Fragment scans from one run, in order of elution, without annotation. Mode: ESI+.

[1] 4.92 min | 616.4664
m=117.0886 h=93.60
m=195.1304 h=42.31
m=337.1034 h=62.84
m=339.9867 h=41.02
m=396.2036 h=43.58
m=451.0520 h=48.71
m=493.9412 h=47.44
m=585.5161 h=44.87
m=606.6844 h=47.44
m=616.4703 h=100.00

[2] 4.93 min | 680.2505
m=111.0800 h=3.47
m=154.9353 h=3.13
m=215.0225 h=3.05
m=337.1034 h=50.83
m=338.1047 h=11.08
m=365.1365 h=100.00
m=366.1379 h=20.47
m=367.1440 h=2.88
m=432.2505 h=3.64
m=570.0031 h=3.30

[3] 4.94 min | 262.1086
m=105.0208 h=23.54
m=164.9282 h=31.38
m=170.0751 h=24.51
m=172.9898 h=24.51
m=211.9430 h=24.51
m=239.9334 h=27.45
m=243.2102 h=19.61
m=256.9390 h=45.10
m=262.1108 h=100.00

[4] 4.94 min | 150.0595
m=77.0361 h=11.32
m=91.0541 h=14.14
m=95.0452 h=9.90
m=104.9985 h=15.09
m=105.0330 h=100.00
m=105.9048 h=15.09
m=106.0375 h=31.60
m=120.0328 h=14.62
m=126.9948 h=9.90
m=139.0282 h=13.20

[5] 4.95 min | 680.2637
m=145.1167 h=4.78
m=250.2029 h=4.08
m=337.1023 h=70.46
m=338.1026 h=8.86
m=339.1122 h=9.35
m=365.0175 h=4.28
m=365.1353 h=100.00
m=366.1389 h=24.98
m=367.1425 h=7.66
m=396.9649 h=3.58

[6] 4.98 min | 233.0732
m=105.0293 h=5.20
m=106.0304 h=4.74
m=168.9192 h=4.28
m=179.0039 h=4.59
m=180.0054 h=4.13
m=197.0102 h=7.50
m=209.0711 h=3.67
m=211.9744 h=3.67
m=215.0229 h=6.12
m=233.0756 h=100.00

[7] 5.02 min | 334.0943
m=105.0338 h=10.51
m=119.9934 h=2.82
m=149.0598 h=100.00
m=150.0626 h=9.42
m=165.1639 h=2.71
m=274.9906 h=2.82
m=278.0305 h=4.12
m=289.0094 h=2.71
m=332.2216 h=4.33
m=334.0902 h=8.12

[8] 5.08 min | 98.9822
m=87.0043 h=8.20
m=98.9827 h=100.00

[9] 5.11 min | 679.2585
m=283.0201 h=2.96
m=328.9009 h=2.89
m=337.1042 h=50.00
m=338.1052 h=11.47
m=339.1088 h=3.20
m=365.0627 h=3.35
m=365.1361 h=100.00
m=366.1369 h=20.43
m=367.1430 h=4.60
m=443.0027 h=3.20

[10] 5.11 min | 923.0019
m=247.9351 h=16.78
m=321.9291 h=17.94
m=451.9513 h=8.25
m=565.9666 h=15.79
m=566.9611 h=10.76
m=677.9810 h=36.34
m=678.9791 h=7.45
m=789.9892 h=54.71
m=790.9889 h=13.64
m=923.0126 h=100.00

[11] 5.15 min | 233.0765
m=98.9846 h=4.95
m=105.0331 h=10.14
m=164.0753 h=3.38
m=176.1459 h=3.74
m=179.0075 h=3.50
m=190.1094 h=4.71
m=197.9647 h=3.62
m=209.0665 h=7.97
m=211.0615 h=3.26
m=233.0774 h=100.00

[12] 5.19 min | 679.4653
m=337.1053 h=37.65
m=338.1072 h=12.87
m=365.1342 h=100.00
m=366.1409 h=18.88
m=367.1443 h=2.71
m=547.7968 h=2.57
m=579.0184 h=2.57
m=626.5405 h=3.05
m=651.8629 h=2.91
m=679.4651 h=37.45

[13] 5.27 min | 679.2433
m=243.0981 h=2.79
m=300.2745 h=2.56
m=311.7701 h=2.71
m=337.1024 h=47.66
m=338.1068 h=12.14
m=339.1123 h=2.64
m=365.1350 h=100.00
m=366.1364 h=16.89
m=367.1342 h=2.94
m=593.8373 h=3.17

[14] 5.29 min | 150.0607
m=90.9025 h=7.65
m=105.0341 h=100.00
m=106.0333 h=11.01
m=150.0632 h=68.42

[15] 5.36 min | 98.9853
m=87.0042 h=21.81
m=96.0088 h=8.90
m=97.0083 h=8.73
m=98.9840 h=100.00

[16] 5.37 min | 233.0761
m=105.0326 h=4.05
m=154.1595 h=4.89
m=161.9985 h=4.72
m=164.1046 h=3.71
m=197.0043 h=3.37
m=204.0985 h=3.71
m=206.0554 h=4.89
m=209.0620 h=12.48
m=215.0244 h=10.79
m=233.0798 h=100.00

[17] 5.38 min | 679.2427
m=258.3072 h=3.56
m=337.1043 h=52.98
m=338.1100 h=13.39
m=339.1153 h=4.62
m=365.1347 h=100.00
m=366.0909 h=6.07
m=366.1398 h=23.99
m=367.1404 h=4.91
m=460.9948 h=3.95
m=677.4496 h=6.36

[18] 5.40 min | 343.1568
m=91.0521 h=2.18
m=105.0334 h=13.18
m=163.0755 h=100.00
m=164.0832 h=12.59
m=199.0659 h=2.28
m=206.0622 h=3.37
m=229.1469 h=2.08
m=255.1813 h=2.28
m=278.9213 h=3.47
m=322.8237 h=2.48

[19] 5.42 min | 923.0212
m=247.9312 h=17.47
m=319.9294 h=11.14
m=321.9330 h=12.77
m=339.9400 h=15.22
m=433.9359 h=11.34
m=453.9502 h=14.00
m=565.9626 h=20.33
m=677.9763 h=62.61
m=789.9904 h=47.39
m=923.0111 h=100.00

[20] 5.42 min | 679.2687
m=190.9608 h=2.34
m=337.1037 h=43.04
m=338.1099 h=5.55
m=365.0594 h=2.27
m=365.1347 h=100.00
m=366.0639 h=3.28
m=366.1371 h=30.08
m=371.0685 h=2.34
m=476.9377 h=2.97
m=677.4615 h=3.36

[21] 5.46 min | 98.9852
m=87.0044 h=6.51
m=96.0064 h=11.99
m=97.0000 h=4.68
m=98.9837 h=100.00

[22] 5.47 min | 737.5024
m=227.1058 h=5.43
m=296.0265 h=6.05
m=320.1674 h=5.43
m=337.1025 h=6.68
m=368.9088 h=5.43
m=402.9953 h=5.84
m=445.2870 h=5.43
m=446.3644 h=6.68
m=552.5117 h=7.10
m=737.5076 h=100.00

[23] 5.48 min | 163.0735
m=77.0369 h=10.13
m=105.0335 h=55.22
m=141.0473 h=9.20
m=163.0737 h=100.00

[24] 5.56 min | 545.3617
m=233.0867 h=10.95
m=337.1059 h=89.06
m=338.1026 h=22.19
m=389.0855 h=12.68
m=469.0525 h=22.77
m=469.2244 h=10.09
m=471.4448 h=10.09
m=497.1594 h=10.09
m=499.0168 h=10.95
m=545.3627 h=100.00

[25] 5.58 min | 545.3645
m=118.9230 h=11.18
m=179.0031 h=11.18
m=337.1031 h=100.00
m=394.0284 h=10.86
m=451.0491 h=21.39
m=469.0585 h=10.86
m=516.5042 h=11.18
m=527.2610 h=11.51
m=543.1769 h=12.83
m=545.3688 h=24.01

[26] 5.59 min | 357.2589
m=105.0322 h=14.86
m=163.0773 h=13.81
m=194.9111 h=7.01
m=227.1311 h=6.37
m=283.2853 h=5.94
m=297.0517 h=7.22
m=324.1542 h=6.37
m=354.1637 h=6.16
m=355.2769 h=16.77
m=357.2630 h=100.00

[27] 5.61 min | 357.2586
m=136.9340 h=9.88
m=163.0732 h=14.82
m=215.0995 h=7.71
m=215.9612 h=8.03
m=254.7155 h=8.03
m=265.9032 h=14.20
m=295.2308 h=11.42
m=355.0278 h=8.03
m=355.2756 h=21.61
m=357.2617 h=100.00

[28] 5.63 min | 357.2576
m=105.0348 h=9.42
m=163.0030 h=7.79
m=163.0698 h=18.18
m=245.1295 h=12.34
m=299.9457 h=10.39
m=317.1397 h=10.06
m=321.7874 h=12.99
m=329.7270 h=9.74
m=355.2794 h=19.48
m=357.2588 h=100.00

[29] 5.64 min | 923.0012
m=247.9335 h=10.47
m=250.9087 h=8.58
m=321.9308 h=13.19
m=543.9551 h=8.69
m=565.9663 h=41.36
m=677.9780 h=60.41
m=678.9666 h=12.98
m=789.9900 h=71.60
m=790.9981 h=12.77
m=923.0105 h=100.00

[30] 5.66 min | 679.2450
m=192.8884 h=3.01
m=243.0967 h=3.59
m=325.2033 h=3.21
m=337.1038 h=54.64
m=338.1063 h=15.06
m=365.0602 h=6.22
m=365.1356 h=100.00
m=366.1414 h=25.56
m=367.1172 h=4.28
m=586.9871 h=3.59

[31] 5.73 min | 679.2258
m=184.0946 h=2.93
m=243.0787 h=3.76
m=337.1037 h=70.65
m=338.0995 h=11.64
m=339.1101 h=3.12
m=365.0817 h=7.15
m=365.1351 h=100.00
m=366.1339 h=20.25
m=367.1421 h=4.13
m=395.9336 h=3.12

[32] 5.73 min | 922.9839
m=245.9357 h=15.07
m=247.9263 h=16.24
m=319.9344 h=17.75
m=321.9296 h=31.48
m=431.9439 h=13.73
m=453.9489 h=15.74
m=565.9639 h=45.55
m=677.9761 h=75.84
m=789.9882 h=100.00
m=790.9902 h=17.25

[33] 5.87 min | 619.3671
m=158.0264 h=9.66
m=177.0603 h=11.04
m=221.0242 h=9.31
m=287.9563 h=8.62
m=345.1955 h=8.62
m=353.2271 h=10.00
m=469.0282 h=8.97
m=575.2809 h=8.97
m=616.3334 h=10.35
m=619.3654 h=100.00

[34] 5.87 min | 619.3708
m=204.1305 h=7.10
m=253.0700 h=7.37
m=268.9787 h=7.89
m=306.8622 h=9.47
m=515.3201 h=14.73
m=554.0480 h=8.42
m=557.0731 h=9.21
m=563.2347 h=7.37
m=573.3561 h=15.78
m=619.3652 h=100.00

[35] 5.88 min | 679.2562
m=99.0414 h=2.75
m=274.8945 h=3.07
m=337.1032 h=52.69
m=338.1079 h=11.08
m=365.0503 h=4.37
m=365.0914 h=3.32
m=365.1337 h=100.00
m=366.1413 h=29.13
m=367.1428 h=4.61
m=597.0443 h=2.75

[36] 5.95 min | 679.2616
m=116.9897 h=2.52
m=151.9525 h=2.52
m=169.0185 h=2.94
m=288.8488 h=3.04
m=334.0213 h=2.62
m=337.1050 h=54.25
m=338.1114 h=13.95
m=365.1340 h=100.00
m=366.1380 h=35.89
m=367.1289 h=3.99

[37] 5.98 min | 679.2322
m=163.0841 h=3.34
m=278.0513 h=2.65
m=308.9482 h=2.57
m=324.9497 h=2.57
m=337.0591 h=3.51
m=337.1027 h=42.38
m=338.1066 h=8.65
m=339.1064 h=2.83
m=365.1366 h=100.00
m=366.1403 h=25.85

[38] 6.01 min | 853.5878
m=172.1213 h=7.44
m=256.8979 h=6.28
m=337.1084 h=14.42
m=412.0221 h=7.67
m=512.0162 h=8.14
m=675.9958 h=11.16
m=676.0577 h=7.44
m=705.2874 h=6.74
m=807.9976 h=16.05
m=853.5905 h=100.00

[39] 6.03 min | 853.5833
m=143.9462 h=8.38
m=163.0721 h=10.69
m=167.8150 h=10.11
m=337.0581 h=8.38
m=337.1047 h=15.32
m=808.0046 h=20.81
m=808.9482 h=11.27
m=850.0378 h=12.72
m=850.0846 h=10.69
m=853.5837 h=100.00

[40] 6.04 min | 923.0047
m=247.9333 h=27.18
m=319.9319 h=14.72
m=321.9323 h=27.56
m=339.9378 h=23.15
m=453.9537 h=14.97
m=565.9690 h=25.42
m=657.9642 h=12.58
m=677.9763 h=40.91
m=789.9875 h=59.64
m=923.0170 h=100.00

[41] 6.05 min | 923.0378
m=249.9285 h=16.83
m=250.9125 h=29.86
m=259.9362 h=16.23
m=321.9286 h=34.48
m=341.9337 h=19.23
m=453.9475 h=19.23
m=545.9629 h=15.23
m=565.9624 h=39.47
m=677.9745 h=78.76
m=789.9912 h=100.00

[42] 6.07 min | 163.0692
m=77.0358 h=9.37
m=105.0021 h=15.10
m=105.0325 h=100.00
m=107.0471 h=11.98
m=112.9653 h=9.37
m=146.0238 h=19.26

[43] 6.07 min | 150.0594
m=90.9756 h=11.81
m=91.0565 h=9.45
m=105.0322 h=100.00
m=150.0623 h=61.81

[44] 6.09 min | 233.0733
m=105.0314 h=100.00
m=163.0753 h=37.99
m=209.0726 h=59.98
m=210.0649 h=59.98
m=215.0237 h=59.98
m=215.1357 h=48.00

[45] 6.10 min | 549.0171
m=124.0804 h=12.01
m=149.0574 h=10.39
m=226.0963 h=13.31
m=233.0808 h=14.61
m=274.8876 h=16.24
m=337.1080 h=100.00
m=338.1135 h=10.39
m=451.0556 h=12.99
m=469.0509 h=22.73
m=469.1078 h=9.74

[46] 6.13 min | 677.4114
m=337.1014 h=92.04
m=338.1077 h=19.09
m=365.0799 h=5.06
m=365.1358 h=100.00
m=366.1389 h=28.08
m=479.0486 h=5.26
m=481.0195 h=4.95
m=525.0107 h=3.41
m=640.5300 h=4.44
m=677.4073 h=35.30

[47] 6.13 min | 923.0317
m=259.9303 h=15.88
m=299.9212 h=16.42
m=339.9457 h=15.33
m=451.9526 h=16.06
m=453.9561 h=16.24
m=565.9507 h=22.44
m=675.9807 h=14.60
m=677.9765 h=100.00
m=678.9713 h=16.42
m=789.9906 h=76.47

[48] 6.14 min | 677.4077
m=163.0603 h=4.01
m=180.0447 h=3.89
m=337.1049 h=68.99
m=338.1066 h=15.21
m=339.1171 h=4.95
m=365.1367 h=100.00
m=366.1428 h=17.46
m=448.0568 h=4.13
m=521.7156 h=3.42
m=677.4149 h=36.45

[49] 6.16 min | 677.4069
m=163.0710 h=3.72
m=204.0922 h=3.83
m=213.9729 h=3.72
m=337.1061 h=66.21
m=338.0996 h=4.92
m=344.8865 h=5.14
m=365.1348 h=100.00
m=366.1369 h=15.87
m=388.8487 h=3.61
m=677.4050 h=38.09

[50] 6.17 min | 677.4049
m=262.9020 h=5.71
m=336.0756 h=5.01
m=337.0633 h=4.21
m=337.1053 h=71.63
m=338.1029 h=10.62
m=365.1354 h=100.00
m=366.1384 h=20.54
m=479.0817 h=5.91
m=631.3922 h=4.21
m=677.4088 h=36.38

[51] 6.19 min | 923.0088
m=247.9351 h=7.03
m=319.9424 h=7.50
m=321.9247 h=7.60
m=411.9445 h=10.70
m=453.9448 h=13.88
m=565.9625 h=17.64
m=677.9707 h=19.42
m=789.9934 h=57.42
m=790.9926 h=9.75
m=923.0170 h=100.00

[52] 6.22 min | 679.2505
m=123.1189 h=2.79
m=175.1343 h=3.39
m=337.1038 h=44.53
m=338.1104 h=6.87
m=364.8194 h=2.99
m=365.0951 h=6.48
m=365.1368 h=100.00
m=366.1402 h=15.04
m=437.9048 h=2.89
m=677.4034 h=5.98

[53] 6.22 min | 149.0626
m=105.0328 h=23.63
m=106.0421 h=4.72
m=126.9587 h=4.72
m=149.0595 h=100.00

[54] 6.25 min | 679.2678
m=215.0196 h=2.55
m=229.8015 h=3.00
m=240.1762 h=3.27
m=337.1032 h=49.63
m=338.1114 h=10.09
m=365.1364 h=100.00
m=366.1406 h=17.64
m=367.1146 h=2.82
m=367.1467 h=3.64
m=677.4097 h=6.00

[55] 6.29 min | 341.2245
m=105.0350 h=24.45
m=140.9887 h=3.88
m=163.0756 h=100.00
m=163.1226 h=6.24
m=164.0600 h=4.39
m=272.9478 h=8.26
m=310.0326 h=4.39
m=318.1404 h=3.71
m=339.1090 h=23.44
m=339.1763 h=5.73

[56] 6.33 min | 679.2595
m=272.1487 h=2.74
m=273.1295 h=2.98
m=306.8747 h=2.98
m=337.1034 h=53.52
m=338.1088 h=8.07
m=339.1103 h=4.70
m=365.1363 h=100.00
m=366.1397 h=35.18
m=367.1366 h=3.45
m=677.4248 h=8.23

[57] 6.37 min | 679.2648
m=243.1042 h=3.57
m=272.8401 h=3.21
m=335.1388 h=3.09
m=337.1067 h=51.81
m=338.1114 h=10.12
m=345.0838 h=3.09
m=365.1363 h=100.00
m=366.1400 h=27.73
m=377.0415 h=3.33
m=450.8012 h=3.69

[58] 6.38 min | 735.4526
m=87.0428 h=9.67
m=173.0214 h=9.39
m=389.8557 h=7.73
m=405.9590 h=8.56
m=452.2714 h=7.73
m=631.3970 h=10.77
m=645.7289 h=8.56
m=689.4382 h=25.42
m=695.0255 h=8.01
m=735.4471 h=100.00

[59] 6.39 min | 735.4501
m=87.0456 h=11.90
m=270.9318 h=11.04
m=338.1122 h=6.49
m=365.1273 h=8.23
m=651.0038 h=6.49
m=689.4387 h=25.32
m=690.4346 h=13.64
m=691.4524 h=7.14
m=732.5120 h=6.93
m=735.4505 h=100.00

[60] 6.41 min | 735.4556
m=145.0912 h=5.04
m=205.1252 h=4.61
m=266.8765 h=5.32
m=365.1380 h=4.75
m=421.8264 h=4.61
m=631.4075 h=4.46
m=689.4187 h=8.63
m=690.4550 h=4.46
m=732.5099 h=8.49
m=735.4456 h=100.00

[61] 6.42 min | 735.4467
m=156.0340 h=8.39
m=164.9306 h=7.18
m=198.0782 h=8.98
m=368.1285 h=9.88
m=436.3420 h=8.39
m=532.7316 h=7.48
m=689.4155 h=8.08
m=732.5068 h=7.18
m=733.1260 h=8.39
m=735.4460 h=100.00

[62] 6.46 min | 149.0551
m=77.0395 h=12.60
m=80.0435 h=6.50
m=105.0320 h=100.00
m=126.9244 h=9.35

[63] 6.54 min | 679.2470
m=262.9106 h=5.34
m=337.1037 h=67.82
m=338.1091 h=6.25
m=365.0626 h=7.56
m=365.1340 h=100.00
m=365.1852 h=6.45
m=366.1402 h=27.71
m=367.1423 h=10.58
m=369.0494 h=4.84
m=677.3983 h=5.65

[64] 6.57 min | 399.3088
m=142.9494 h=6.95
m=156.0088 h=6.29
m=206.1312 h=10.60
m=330.9072 h=7.29
m=337.0890 h=6.62
m=340.1149 h=7.95
m=379.3202 h=6.62
m=397.2916 h=8.28
m=397.3450 h=8.28
m=399.3031 h=100.00

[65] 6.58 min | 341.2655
m=105.0322 h=18.08
m=111.1168 h=4.16
m=142.9564 h=7.68
m=163.0747 h=100.00
m=164.0812 h=6.40
m=283.2567 h=4.00
m=288.2830 h=3.68
m=330.0579 h=4.32
m=339.1092 h=49.76
m=341.2686 h=21.92

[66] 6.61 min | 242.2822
m=105.0349 h=2.92
m=142.9498 h=5.97
m=151.0393 h=4.03
m=154.9395 h=2.92
m=174.9915 h=2.64
m=205.1949 h=4.44
m=218.0320 h=3.75
m=242.2845 h=100.00

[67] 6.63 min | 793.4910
m=88.0518 h=8.70
m=337.1125 h=13.17
m=365.1344 h=19.42
m=398.8332 h=8.26
m=747.4836 h=11.83
m=748.4728 h=8.26
m=764.7821 h=7.81
m=789.5287 h=9.38
m=790.5322 h=13.61
m=793.4881 h=100.00

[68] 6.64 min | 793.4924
m=193.9278 h=4.48
m=196.9957 h=4.33
m=337.1028 h=5.22
m=382.8598 h=5.08
m=540.7821 h=4.93
m=696.6605 h=4.33
m=747.4748 h=8.81
m=748.4850 h=9.41
m=789.5445 h=6.42
m=793.4915 h=100.00

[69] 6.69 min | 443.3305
m=106.0339 h=5.25
m=118.9211 h=5.48
m=164.9310 h=10.05
m=256.2231 h=5.25
m=267.8864 h=4.79
m=346.7900 h=7.76
m=374.1958 h=5.71
m=389.7839 h=4.79
m=399.2370 h=9.36
m=443.3321 h=100.00

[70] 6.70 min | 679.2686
m=164.9348 h=3.79
m=322.9920 h=3.69
m=336.9264 h=3.20
m=337.1028 h=51.37
m=338.1074 h=15.25
m=365.1367 h=100.00
m=366.1396 h=26.71
m=382.8671 h=3.49
m=410.7966 h=3.20
m=677.4028 h=6.21

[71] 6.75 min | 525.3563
m=81.0330 h=10.38
m=218.1271 h=7.55
m=232.0023 h=7.55
m=261.2092 h=7.86
m=365.1309 h=7.86
m=509.4104 h=10.06
m=522.4661 h=6.92
m=522.5940 h=11.63
m=523.6110 h=7.23
m=525.3510 h=100.00

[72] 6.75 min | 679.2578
m=142.0000 h=3.11
m=337.0460 h=3.02
m=337.1031 h=66.99
m=338.1087 h=12.65
m=339.1032 h=3.87
m=362.7878 h=3.21
m=365.1372 h=100.00
m=366.1383 h=25.85
m=401.2578 h=3.87
m=632.3920 h=3.59

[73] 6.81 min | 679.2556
m=277.0833 h=4.06
m=337.1031 h=60.35
m=338.0424 h=3.47
m=338.1100 h=13.78
m=339.0983 h=4.56
m=365.0655 h=5.05
m=365.1349 h=100.00
m=366.0943 h=5.95
m=366.1376 h=30.62
m=677.4134 h=6.34

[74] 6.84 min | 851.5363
m=125.0978 h=9.45
m=189.1187 h=9.45
m=196.9891 h=11.08
m=213.0579 h=9.45
m=433.0297 h=11.08
m=662.9588 h=10.42
m=675.9826 h=31.93
m=747.4584 h=11.40
m=807.9924 h=13.02
m=851.5352 h=100.00

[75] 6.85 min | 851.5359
m=139.0726 h=5.00
m=337.1020 h=8.12
m=693.9995 h=4.53
m=701.1763 h=5.31
m=738.7302 h=4.69
m=752.3608 h=4.69
m=805.5388 h=10.63
m=807.9994 h=20.31
m=847.5789 h=7.81
m=851.5357 h=100.00

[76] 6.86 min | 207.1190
m=124.0861 h=14.84
m=148.0877 h=50.58
m=149.0891 h=10.44
m=165.1164 h=100.00
m=166.1001 h=18.69

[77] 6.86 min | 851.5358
m=299.9248 h=5.51
m=423.2723 h=5.20
m=570.9327 h=6.14
m=805.5190 h=9.13
m=806.5558 h=10.71
m=807.5366 h=5.36
m=808.0035 h=14.65
m=847.5775 h=7.09
m=848.5703 h=6.30
m=851.5367 h=100.00

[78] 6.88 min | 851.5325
m=87.0454 h=7.66
m=255.0661 h=5.80
m=337.1045 h=7.66
m=417.9153 h=5.38
m=509.0851 h=6.62
m=631.4139 h=5.59
m=805.5153 h=13.66
m=806.5238 h=12.01
m=807.9918 h=12.01
m=851.5375 h=100.00

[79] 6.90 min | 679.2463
m=337.1033 h=41.06
m=338.0670 h=3.45
m=338.1102 h=10.36
m=339.1067 h=4.34
m=365.1372 h=100.00
m=366.1398 h=13.53
m=382.8538 h=2.96
m=652.1775 h=3.26
m=675.4830 h=2.96
m=677.4096 h=3.65

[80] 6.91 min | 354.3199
m=127.0940 h=47.95
m=149.0974 h=31.52
m=153.1574 h=42.46
m=231.1447 h=28.76
m=268.8152 h=30.13
m=272.3177 h=34.25
m=303.1704 h=46.58
m=326.3291 h=43.85
m=331.3035 h=100.00
m=349.3136 h=56.15

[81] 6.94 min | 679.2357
m=284.8774 h=2.26
m=313.2828 h=2.79
m=337.0486 h=3.02
m=337.1056 h=47.56
m=338.1054 h=5.21
m=364.9602 h=2.04
m=365.1364 h=100.00
m=366.1361 h=12.98

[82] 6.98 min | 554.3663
m=131.0674 h=15.11
m=242.2790 h=33.81
m=244.1686 h=14.39
m=291.2181 h=25.89
m=292.0769 h=17.26
m=337.1041 h=100.00
m=378.7624 h=16.55
m=416.8287 h=14.39
m=441.9244 h=29.49
m=551.3563 h=20.85

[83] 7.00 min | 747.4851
m=126.0175 h=5.16
m=233.7912 h=5.16
m=268.1786 h=6.15
m=305.0975 h=6.55
m=337.1037 h=10.52
m=386.8195 h=5.75
m=424.8340 h=5.16
m=464.2697 h=7.74
m=703.4853 h=7.34
m=747.4883 h=100.00

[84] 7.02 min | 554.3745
m=81.0323 h=7.57
m=124.9183 h=8.55
m=164.9291 h=11.18
m=215.1476 h=16.44
m=252.8555 h=7.57
m=337.1082 h=27.95
m=412.9406 h=9.87
m=440.3072 h=8.22
m=506.7289 h=9.21
m=554.3708 h=100.00

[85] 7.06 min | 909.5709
m=128.9546 h=46.76
m=284.8878 h=37.66
m=291.0245 h=40.27
m=337.1060 h=100.00
m=416.8122 h=48.08
m=534.0843 h=38.98
m=633.3715 h=32.47
m=681.7293 h=37.66
m=905.6379 h=51.95
m=906.6317 h=72.75

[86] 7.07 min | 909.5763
m=87.0454 h=8.65
m=235.0304 h=5.19
m=284.8912 h=5.35
m=642.8318 h=5.50
m=863.5713 h=11.79
m=899.3135 h=5.82
m=905.6282 h=8.02
m=906.6411 h=5.66
m=908.0717 h=8.96
m=909.5768 h=100.00

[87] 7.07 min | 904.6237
m=87.0447 h=50.63
m=215.0702 h=19.74
m=459.2527 h=19.74
m=592.6945 h=19.08
m=658.5677 h=20.40
m=661.0408 h=28.30
m=863.5708 h=28.30
m=863.6039 h=38.82
m=864.5788 h=31.57
m=904.6186 h=100.00

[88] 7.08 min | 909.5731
m=231.1601 h=3.67
m=337.1014 h=7.03
m=337.2731 h=4.20
m=526.1125 h=3.46
m=582.9901 h=3.36
m=821.5284 h=3.57
m=863.5732 h=9.76
m=905.6278 h=5.14
m=906.6666 h=4.20
m=909.5744 h=100.00

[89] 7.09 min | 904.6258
m=338.1255 h=28.56
m=398.9830 h=30.35
m=415.2321 h=24.11
m=567.4902 h=27.69
m=590.6729 h=25.00
m=623.9348 h=28.56
m=656.6484 h=28.56
m=863.5334 h=57.13
m=865.5875 h=24.11
m=904.6323 h=100.00

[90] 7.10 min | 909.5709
m=89.0584 h=4.95
m=119.9973 h=7.82
m=142.9470 h=7.35
m=337.1088 h=5.75
m=338.1099 h=6.71
m=382.8583 h=4.95
m=863.5571 h=11.18
m=905.6342 h=10.38
m=906.6279 h=10.22
m=909.5782 h=100.00

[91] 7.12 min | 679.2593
m=164.0401 h=3.61
m=292.9098 h=3.12
m=337.1035 h=35.18
m=338.1064 h=22.22
m=365.0766 h=5.17
m=365.1355 h=100.00
m=365.2063 h=4.09
m=366.1433 h=31.67
m=388.8876 h=3.02
m=677.4709 h=4.78

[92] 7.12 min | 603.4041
m=254.9245 h=8.00
m=262.9039 h=8.57
m=337.1069 h=9.14
m=338.1036 h=7.14
m=365.1333 h=8.29
m=503.1672 h=9.14
m=561.1639 h=7.43
m=600.4434 h=13.43
m=601.8605 h=7.14
m=603.4087 h=100.00

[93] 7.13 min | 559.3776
m=142.9498 h=16.49
m=175.1363 h=14.43
m=262.9029 h=18.90
m=266.8840 h=11.00
m=337.1077 h=9.97
m=338.1035 h=14.09
m=523.0464 h=15.12
m=557.3640 h=12.72
m=557.3951 h=11.34
m=559.3768 h=100.00

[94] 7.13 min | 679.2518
m=243.1037 h=3.82
m=337.1061 h=60.74
m=338.1046 h=14.92
m=365.1360 h=100.00
m=366.1421 h=31.23
m=367.1450 h=3.26
m=438.5121 h=3.35
m=583.4494 h=3.35
m=631.4112 h=3.35
m=677.3774 h=3.26

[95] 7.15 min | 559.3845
m=142.9472 h=7.34
m=149.0598 h=5.65
m=228.0948 h=8.76
m=242.2857 h=14.40
m=286.9280 h=6.78
m=337.0926 h=11.30
m=338.1065 h=21.75
m=365.0334 h=5.93
m=556.5504 h=6.49
m=559.3826 h=100.00

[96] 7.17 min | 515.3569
m=99.9825 h=6.83
m=251.0515 h=5.02
m=283.2698 h=4.62
m=287.0108 h=6.63
m=337.0972 h=12.05
m=419.2257 h=4.42
m=422.7787 h=7.03
m=471.0535 h=5.02
m=512.4011 h=4.62
m=515.3573 h=100.00

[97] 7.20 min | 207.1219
m=83.0587 h=7.06
m=84.0631 h=8.12
m=124.0610 h=6.00
m=124.0859 h=27.21
m=148.0834 h=13.78
m=151.1126 h=6.71
m=165.1148 h=100.00
m=166.0980 h=30.02

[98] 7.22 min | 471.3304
m=115.0773 h=10.23
m=251.0432 h=11.65
m=307.1102 h=34.67
m=363.1701 h=8.81
m=396.9178 h=7.67
m=410.0205 h=9.94
m=419.2455 h=7.39
m=469.2753 h=10.80
m=469.3092 h=11.93
m=471.3304 h=100.00

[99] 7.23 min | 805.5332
m=195.0953 h=8.31
m=337.1112 h=14.88
m=342.8130 h=12.81
m=491.1241 h=7.96
m=505.3369 h=7.96
m=614.7714 h=12.81
m=759.5206 h=8.31
m=761.5349 h=7.96
m=801.5721 h=11.07
m=805.5386 h=100.00

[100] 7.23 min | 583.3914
m=142.9496 h=9.72
m=175.1299 h=10.97
m=242.2950 h=9.09
m=290.8940 h=15.36
m=337.0949 h=9.72
m=338.1099 h=10.03
m=365.1437 h=16.61
m=480.7878 h=8.78
m=580.8709 h=12.85
m=583.4001 h=100.00

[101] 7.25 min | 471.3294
m=174.9985 h=5.94
m=251.0315 h=10.27
m=261.1132 h=6.22
m=272.0675 h=6.49
m=307.1154 h=8.38
m=334.0013 h=5.68
m=337.1099 h=8.38
m=452.8190 h=8.38
m=469.3199 h=6.76
m=471.3283 h=100.00

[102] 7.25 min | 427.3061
m=124.9381 h=4.04
m=164.9257 h=7.17
m=183.0583 h=3.86
m=261.1924 h=4.41
m=278.9686 h=4.23
m=289.8911 h=7.17
m=309.1228 h=2.94
m=315.2263 h=4.23
m=362.8228 h=4.41
m=427.3035 h=100.00

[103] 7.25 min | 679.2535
m=142.9516 h=2.58
m=166.1256 h=3.27
m=337.1043 h=52.83
m=338.1049 h=7.56
m=365.1360 h=100.00
m=366.0923 h=5.24
m=366.1370 h=31.62
m=367.1362 h=4.64
m=485.1003 h=2.66
m=677.4524 h=3.61

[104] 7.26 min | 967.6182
m=87.0436 h=5.40
m=176.1478 h=5.73
m=322.8851 h=5.73
m=577.0123 h=5.90
m=654.6707 h=5.73
m=921.5930 h=5.23
m=921.6284 h=7.93
m=922.6108 h=5.57
m=963.6550 h=8.09
m=967.6147 h=100.00

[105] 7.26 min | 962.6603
m=87.0449 h=100.00
m=203.1292 h=33.58
m=207.1743 h=23.87
m=230.9905 h=24.62
m=233.0793 h=22.38
m=260.0596 h=20.89
m=523.7587 h=20.14
m=921.6084 h=25.37
m=922.6102 h=42.54
m=959.6448 h=26.86

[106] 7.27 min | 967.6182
m=204.0809 h=2.37
m=360.8864 h=3.47
m=558.0934 h=2.79
m=921.5754 h=4.57
m=921.6332 h=5.24
m=922.6044 h=3.30
m=951.1967 h=2.71
m=963.6663 h=8.12
m=964.6698 h=4.99
m=967.6148 h=100.00

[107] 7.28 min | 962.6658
m=87.0448 h=100.00
m=145.0854 h=45.38
m=236.9645 h=25.78
m=337.1038 h=35.06
m=382.8606 h=29.90
m=392.0950 h=24.74
m=557.6399 h=23.71
m=619.0286 h=31.97
m=915.0123 h=25.78
m=921.5974 h=51.56

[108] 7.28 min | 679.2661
m=337.0510 h=3.45
m=337.1007 h=36.99
m=338.1105 h=14.05
m=364.9390 h=2.90
m=365.0622 h=3.63
m=365.1364 h=100.00
m=366.1352 h=23.49
m=367.1372 h=4.53
m=515.3624 h=2.90
m=677.4126 h=3.45

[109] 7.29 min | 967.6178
m=142.9488 h=3.67
m=219.0891 h=3.78
m=473.2812 h=3.67
m=616.7745 h=3.78
m=677.9670 h=3.90
m=921.6072 h=6.42
m=922.6111 h=4.59
m=963.6650 h=14.33
m=964.6773 h=8.95
m=967.6116 h=100.00

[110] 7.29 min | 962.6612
m=87.0437 h=100.00
m=145.0853 h=38.47
m=330.7528 h=41.54
m=337.0934 h=63.07
m=359.0246 h=38.47
m=366.1342 h=41.54
m=461.0118 h=38.47
m=520.0235 h=44.62
m=565.2994 h=44.62
m=921.6235 h=93.85

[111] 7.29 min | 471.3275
m=163.1130 h=7.45
m=187.1101 h=5.91
m=251.0445 h=6.94
m=314.2367 h=5.14
m=327.0790 h=6.17
m=351.2673 h=5.14
m=363.1649 h=10.54
m=444.8170 h=5.65
m=468.3118 h=6.17
m=471.3286 h=100.00

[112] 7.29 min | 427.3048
m=164.9230 h=3.40
m=189.0066 h=3.88
m=284.2907 h=3.07
m=300.8890 h=6.47
m=366.8307 h=3.07
m=368.9277 h=3.40
m=385.1242 h=3.40
m=407.3283 h=3.07
m=425.2869 h=20.39
m=427.3057 h=100.00

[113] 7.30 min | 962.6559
m=87.0423 h=100.00
m=298.1673 h=11.11
m=337.1224 h=12.00
m=338.9036 h=11.11
m=459.7702 h=11.11
m=604.9506 h=14.22
m=863.5692 h=16.89
m=870.4411 h=14.22
m=921.6039 h=16.00
m=922.6141 h=13.78

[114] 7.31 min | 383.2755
m=115.9674 h=9.52
m=195.1433 h=6.46
m=254.9662 h=7.14
m=278.1543 h=7.14
m=284.8925 h=12.24
m=308.9044 h=7.48
m=360.9392 h=12.24
m=377.8374 h=10.55
m=381.3208 h=7.82
m=383.2798 h=100.00

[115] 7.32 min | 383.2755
m=164.9293 h=9.03
m=262.8935 h=9.38
m=266.8725 h=11.11
m=284.8987 h=11.46
m=286.9096 h=10.07
m=319.3055 h=7.98
m=334.0919 h=9.03
m=361.1281 h=9.03
m=381.1152 h=9.03
m=383.2780 h=100.00

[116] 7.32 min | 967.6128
m=87.0423 h=11.16
m=164.9276 h=19.86
m=337.1048 h=16.08
m=584.7897 h=7.59
m=826.9501 h=7.37
m=913.8129 h=7.59
m=921.6053 h=14.28
m=922.6230 h=7.59
m=964.6577 h=10.49
m=967.6170 h=100.00

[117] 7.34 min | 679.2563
m=164.9270 h=2.60
m=197.0462 h=2.16
m=300.1522 h=2.08
m=333.0850 h=2.75
m=337.1055 h=57.52
m=338.1115 h=9.15
m=365.1347 h=100.00
m=366.1383 h=31.18
m=367.1419 h=3.42
m=677.4061 h=3.12

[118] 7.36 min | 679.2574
m=164.9308 h=2.39
m=216.0976 h=2.58
m=337.1053 h=54.05
m=338.1085 h=16.47
m=339.1134 h=2.39
m=365.1356 h=100.00
m=366.1352 h=26.46
m=367.1429 h=4.34
m=382.8535 h=3.14
m=677.4139 h=3.83

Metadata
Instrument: maXis
Sample: run type: blank
Title: Danone fermentation study
